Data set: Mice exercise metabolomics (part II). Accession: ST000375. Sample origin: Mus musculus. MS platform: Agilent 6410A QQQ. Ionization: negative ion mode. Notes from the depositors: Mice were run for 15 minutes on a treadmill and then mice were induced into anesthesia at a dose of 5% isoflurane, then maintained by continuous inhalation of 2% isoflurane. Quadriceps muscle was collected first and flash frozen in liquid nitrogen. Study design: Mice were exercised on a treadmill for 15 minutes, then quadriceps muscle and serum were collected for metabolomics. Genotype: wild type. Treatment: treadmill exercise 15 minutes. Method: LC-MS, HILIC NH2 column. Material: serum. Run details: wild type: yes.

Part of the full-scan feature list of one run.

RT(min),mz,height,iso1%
16.80,208.938,4.3e3,-
16.83,1183.281,7.3e3,-
16.92,134.929,4.6e3,-
16.97,170.904,4.6e3,-
17.10,314.896,7.0e3,-
17.12,352.860,4.6e3,-
17.22,198.919,4.4e3,-
17.25,352.861,4.9e3,-
17.27,236.903,9.5e3,-
17.28,78.961,7.6e3,-
17.30,216.929,9.6e3,-
17.30,314.899,8.1e3,-
17.35,214.893,8.7e3,-
17.38,194.948,4.7e4,-
17.38,466.812,1.5e4,-
17.38,368.836,1.1e4,-
17.38,700.721,6.2e3,-
17.38,602.744,5.6e3,-
17.38,504.768,4.8e3,-
17.38,452.806,4.2e3,-
17.40,96.971,1.5e4,-
17.40,450.838,4.7e3,-
17.42,176.937,3.9e4,-
17.42,174.948,2.2e4,-
17.42,428.856,1.5e4,-
17.45,232.904,4.2e4,-
17.45,330.880,3.5e4,-
17.45,564.789,1.3e4,-
17.45,334.880,7.5e3,-
17.48,236.904,1.1e4,6
17.52,254.914,8.3e3,-
17.52,134.927,5.3e3,-
17.63,305.068,7.3e3,-
17.65,611.145,7.6e4,26
17.65,558.064,1.3e4,23
17.65,649.101,1.0e4,26
17.65,978.978,5.9e3,-
17.65,747.077,4.3e3,27
17.68,362.051,6.0e4,14
17.70,134.898,1.0e4,-
17.70,400.007,4.9e3,17
17.73,601.322,4.7e3,39
17.77,208.936,7.5e3,13
17.77,286.914,5.5e3,-
17.80,232.925,9.8e3,15
17.83,154.945,4.1e3,-
17.85,247.043,6.8e3,16
17.92,306.079,7.8e3,14
17.95,482.973,9.7e3,19
17.95,458.929,6.6e3,18
17.97,420.973,1.3e4,-
17.98,422.965,8.8e3,14
18.00,502.995,1.1e4,24
18.02,831.017,5.6e3,-
18.03,806.978,4.3e3,-
18.07,770.999,1.1e4,26
18.07,504.985,4.9e3,-
18.07,446.020,4.2e3,-
18.08,384.997,7.1e4,13
18.12,445.017,2.9e4,-
18.12,369.023,1.4e4,15
18.12,1120.048,6.7e3,69
18.13,425.017,3.0e4,19
18.13,135.032,1.4e4,-
18.13,558.065,1.0e4,24
18.15,267.074,8.5e3,14
18.17,733.043,6.8e4,26
18.17,407.003,1.0e4,20
18.17,755.042,1.0e4,32
18.17,1103.072,8.0e3,45
18.18,347.041,1.1e6,12
18.18,695.088,4.6e5,24
18.18,1043.134,1.1e5,37
18.18,1081.090,6.1e4,38
18.18,1119.045,1.6e4,-
18.20,717.069,1.7e4,27
18.20,1065.116,1.4e4,39
18.20,211.002,8.5e3,-
18.20,1062.110,5.3e3,67
18.22,651.131,7.5e4,24
18.23,303.085,4.2e4,15
18.23,285.075,1.8e4,13
18.23,637.115,4.5e3,-
18.25,404.999,5.5e3,-
18.27,289.069,1.1e4,13
18.27,271.059,6.9e3,15
18.32,306.079,4.7e3,16
18.42,207.071,4.5e3,-
18.43,286.913,7.3e3,-
18.45,175.044,7.6e3,-
18.45,247.043,7.4e3,13
18.47,208.936,8.5e3,-
18.47,154.948,4.5e3,-
18.50,232.926,1.1e4,-
18.50,210.934,4.2e3,-
18.62,175.046,7.0e3,16
18.65,191.022,3.1e5,6
18.65,111.011,2.1e4,8
18.65,411.078,4.8e3,22
18.67,197.042,3.9e4,-
